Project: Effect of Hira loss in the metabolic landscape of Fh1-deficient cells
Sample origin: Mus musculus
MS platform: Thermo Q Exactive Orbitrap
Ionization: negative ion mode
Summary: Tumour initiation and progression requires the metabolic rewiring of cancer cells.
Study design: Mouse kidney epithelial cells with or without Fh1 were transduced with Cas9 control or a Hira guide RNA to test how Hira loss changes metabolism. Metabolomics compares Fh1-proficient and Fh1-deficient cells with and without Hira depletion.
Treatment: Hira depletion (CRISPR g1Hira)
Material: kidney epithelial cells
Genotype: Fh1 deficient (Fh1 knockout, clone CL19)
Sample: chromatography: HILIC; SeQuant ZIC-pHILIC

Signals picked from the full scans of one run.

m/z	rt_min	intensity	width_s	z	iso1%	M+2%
80.965	9.47	3.5e5	116	-	-	-
297.057	9.47	1.2e5	13	-	-	-
374.095	9.47	1.0e5	12	-	-	-
341.945	9.47	9.8e4	10	-	-	-
188.057	9.47	8.3e4	35	-	-	-
264.743	9.47	7.9e4	20	-	-	-
252.885	9.49	2.7e5	13	-	-	-
375.951	9.49	1.3e5	15	-	-	-
285.064	9.49	1.2e5	15	-	-	-
176.818	9.49	1.1e5	24	-	-	-
312.973	9.49	1.1e5	13	-	-	-
411.091	9.49	1.0e5	15	-	-	-
444.200	9.51	1.5e5	22	-	-	-
172.001	9.51	1.2e5	23	-	-	-
196.098	9.51	7.5e4	24	-	-	-
266.741	9.53	1.6e5	27	-	-	-
343.064	9.53	1.5e5	12	-	-	-
268.740	9.53	1.3e5	27	-	-	-
412.075	9.53	8.4e4	9	-	-	-
180.813	9.53	8.3e4	21	-	-	-
166.049	9.53	7.6e4	10	-	-	-
328.028	9.55	7.4e5	16	1	13	9
292.017	9.55	4.9e5	10	-	-	-
208.935	9.55	3.8e5	13	-	-	-
154.948	9.55	3.3e5	12	-	-	-
232.925	9.55	3.3e5	15	-	-	-
235.954	9.55	2.9e5	13	-	-	-
78.919	9.55	2.6e5	22	-	-	-
254.883	9.55	2.4e5	14	-	-	-
173.958	9.55	2.2e5	9	-	-	-
210.932	9.55	1.8e5	12	-	-	-
116.929	9.55	1.7e5	21	-	-	-
377.143	9.55	1.7e5	16	-	-	-
206.047	9.55	1.5e5	14	-	-	-
302.001	9.55	1.3e5	10	-	-	-
174.955	9.55	1.1e5	10	-	-	-
406.005	9.55	9.4e4	13	-	-	-
365.151	9.56	1.7e5	17	-	-	-
313.932	9.56	1.3e5	12	-	-	-
217.049	9.56	1.2e5	17	-	-	-
322.114	9.60	1.3e5	7	-	-	-
334.106	9.60	1.2e5	6	-	-	-
184.109	9.60	7.6e4	30	-	-	-
320.028	9.62	3.8e5	8	1	15	-
397.005	9.62	3.7e5	8	-	-	-
175.025	9.62	1.1e5	24	-	-	-
99.022	9.62	8.2e4	17	-	-	-
241.012	9.62	8.0e4	8	-	-	-
321.024	9.64	2.6e5	7	-	-	-
300.132	9.64	2.5e5	8	-	-	-
325.126	9.64	2.0e5	8	-	-	-
331.072	9.64	2.0e5	17	-	-	-
135.082	9.64	1.3e5	37	-	-	-
148.041	9.64	1.3e5	32	-	-	-
229.083	9.64	1.2e5	19	-	-	-
178.843	9.64	1.2e5	14	-	-	-
363.024	9.64	9.4e4	21	-	-	-
253.218	9.64	8.8e4	17	-	-	-
385.147	9.66	5.1e5	8	1	12	-
327.142	9.66	3.8e5	23	-	-	-
221.119	9.66	2.3e5	175	-	-	-
239.078	9.66	1.9e5	7	-	-	-
220.793	9.66	1.5e5	43	-	-	-
378.995	9.66	1.4e5	8	-	-	-
115.004	9.66	1.4e5	39	-	-	-
127.898	9.66	1.4e5	39	-	-	-
102.038	9.66	1.2e5	35	-	-	-
190.016	9.66	9.4e4	27	-	-	-
245.078	9.66	7.6e4	9	-	-	-
524.202	9.68	5.0e5	18	1	26	-
567.239	9.68	2.5e5	10	-	-	-
229.044	9.68	8.7e4	16	-	-	-
72.993	9.68	8.7e4	14	-	-	-
357.154	9.70	4.9e5	16	-	-	-
481.165	9.70	4.6e5	16	-	-	-
314.118	9.70	4.5e5	14	-	-	-
75.009	9.70	4.2e5	279	-	-	-
735.290	9.70	1.4e5	10	-	-	-
345.024	9.70	8.9e4	15	-	-	-
145.052	9.72	5.2e5	16	-	-	-
145.015	9.72	5.1e5	9	-	-	-
144.925	9.72	1.8e5	10	-	-	-
109.041	9.74	7.0e5	14	-	-	-
101.072	9.74	4.1e5	11	-	-	-
125.900	9.74	3.5e5	12	-	-	-
358.146	9.74	1.8e5	13	-	-	-
123.902	9.76	7.9e5	165	-	-	-
107.025	9.76	7.3e5	11	-	-	-
243.039	9.76	4.5e5	16	-	-	-
308.058	9.76	3.3e5	38	-	-	-
98.025	9.78	5.1e5	20	-	-	-
97.041	9.78	3.0e5	13	-	-	-
82.030	9.78	2.8e5	11	-	-	-
265.021	9.78	2.6e5	20	-	-	-
329.088	9.78	2.4e5	14	-	-	-
607.228	9.78	1.7e5	7	-	-	-
96.009	9.78	1.7e5	40	-	-	-
115.921	9.78	1.6e5	13	-	-	-
246.058	9.78	1.4e5	14	-	-	-
84.045	9.78	1.4e5	7	-	-	-
358.156	9.80	1.1e5	6	-	-	-
145.017	9.81	3.9e5	9	-	-	-
145.109	9.81	2.9e5	6	-	-	-
194.046	9.81	9.5e4	9	-	-	-
168.047	9.81	8.5e4	9	-	-	-
145.082	9.83	2.6e5	6	-	-	-
692.253	9.83	1.6e5	6	-	-	-
220.147	9.85	5.1e5	527	-	-	-
487.180	9.85	3.5e5	9	-	-	-
188.068	9.85	3.4e5	13	-	-	-
111.020	9.85	1.8e5	30	-	-	-
299.114	9.85	7.8e4	13	-	-	-
168.043	9.87	5.1e5	22	-	-	-
125.900	9.87	3.0e5	12	-	-	-
277.116	9.87	1.9e5	7	-	-	-
476.109	9.87	1.2e5	23	-	-	-
137.987	9.87	1.1e5	20	-	-	-
214.049	9.87	9.6e4	6	-	-	-
226.986	9.87	7.9e4	7	-	-	-
113.036	9.89	8.8e5	12	-	-	-
341.110	9.89	2.5e5	9	-	-	-
193.036	9.89	1.5e5	20	-	-	-
378.995	9.89	1.4e5	23	-	-	-
176.057	9.89	1.3e5	24	-	-	-
99.056	9.89	1.2e5	17	-	-	-
171.020	9.89	9.2e4	23	-	-	-
114.020	9.91	3.7e5	14	-	-	-
95.025	9.91	1.3e5	29	-	-	-
363.024	9.91	9.5e4	29	-	-	-
318.077	9.91	9.2e4	7	-	-	-
93.019	9.91	9.1e4	10	-	-	-
397.005	9.93	3.9e5	20	-	-	-
299.098	9.93	2.6e5	10	-	-	-
342.135	9.95	2.0e5	31	-	-	-
305.012	9.97	5.4e5	14	-	-	-
85.029	9.97	3.4e5	67	-	-	-
215.010	9.97	1.7e5	83	-	-	-
166.030	9.97	7.8e4	7	-	-	-
334.106	9.99	1.4e5	14	-	-	-
808.121	10.01	2.7e5	12	1	29	-
125.900	10.01	2.3e5	13	-	-	-
176.818	10.01	9.6e4	29	-	-	-
403.556	10.03	4.2e5	10	2	28	-
254.883	10.05	3.6e5	23	-	-	-
377.143	10.05	1.5e5	19	-	-	-
411.091	10.05	1.4e5	15	-	-	-
412.075	10.05	1.3e5	9	-	-	-
266.741	10.05	1.1e5	24	-	-	-
272.884	10.05	1.1e5	16	-	-	-
377.003	10.05	1.0e5	31	-	-	-
311.101	10.05	8.1e4	7	-	-	-
328.028	10.07	3.3e5	19	-	-	-
292.017	10.07	2.6e5	9	-	-	-
268.740	10.07	1.2e5	24	-	-	-
195.906	10.07	1.1e5	24	-	-	-
154.948	10.08	4.9e5	12	-	-	-
235.954	10.08	4.4e5	17	-	-	-
252.885	10.08	3.6e5	13	-	-	-
313.932	10.08	1.9e5	12	-	-	-
113.061	10.08	1.8e5	36	-	-	-
343.065	10.08	1.7e5	19	-	-	-
178.816	10.08	1.6e5	27	-	-	-
174.955	10.08	1.5e5	15	-	-	-
206.047	10.08	1.5e5	16	-	-	-
312.973	10.08	1.4e5	23	-	-	-
155.002	10.08	1.3e5	21	-	-	-
171.078	10.08	1.0e5	17	-	-	-
250.037	10.08	8.5e4	13	-	-	-
142.917	10.08	8.1e4	17	-	-	-
180.813	10.08	7.9e4	12	-	-	-
194.906	10.10	6.2e5	24	-	-	-
164.036	10.10	4.0e5	23	-	-	-
173.958	10.10	2.5e5	15	-	-	-
231.088	10.10	2.2e5	32	-	-	-
444.200	10.10	1.9e5	24	-	-	-
247.990	10.10	1.5e5	6	-	-	-
299.025	10.10	1.2e5	24	-	-	-
132.030	10.10	9.3e4	24	-	-	-
219.165	10.10	8.7e4	20	-	-	-
210.932	10.12	5.5e5	13	-	-	-
80.965	10.12	3.3e5	40	-	-	-
286.913	10.12	2.9e5	10	-	-	-
215.093	10.12	2.7e5	28	-	-	-
222.792	10.12	1.6e5	31	-	-	-
288.910	10.12	1.5e5	9	-	-	-
140.920	10.12	9.8e4	20	-	-	-
124.992	10.12	8.6e4	13	-	-	-
212.057	10.12	7.8e4	30	-	-	-
199.062	10.14	5.3e5	38	-	-	-
154.037	10.14	4.6e5	23	-	-	-
80.917	10.14	4.5e5	24	-	-	-
159.066	10.14	4.4e5	37	-	-	-
185.046	10.14	3.7e5	82	-	-	-
239.093	10.14	2.1e5	30	-	-	-
311.115	10.14	1.9e5	29	-	-	-
224.093	10.14	1.4e5	35	-	-	-
328.156	10.14	1.2e5	25	-	-	-
294.180	10.14	1.2e5	29	-	-	-
191.057	10.14	1.0e5	25	-	-	-
170.046	10.14	1.0e5	20	-	-	-
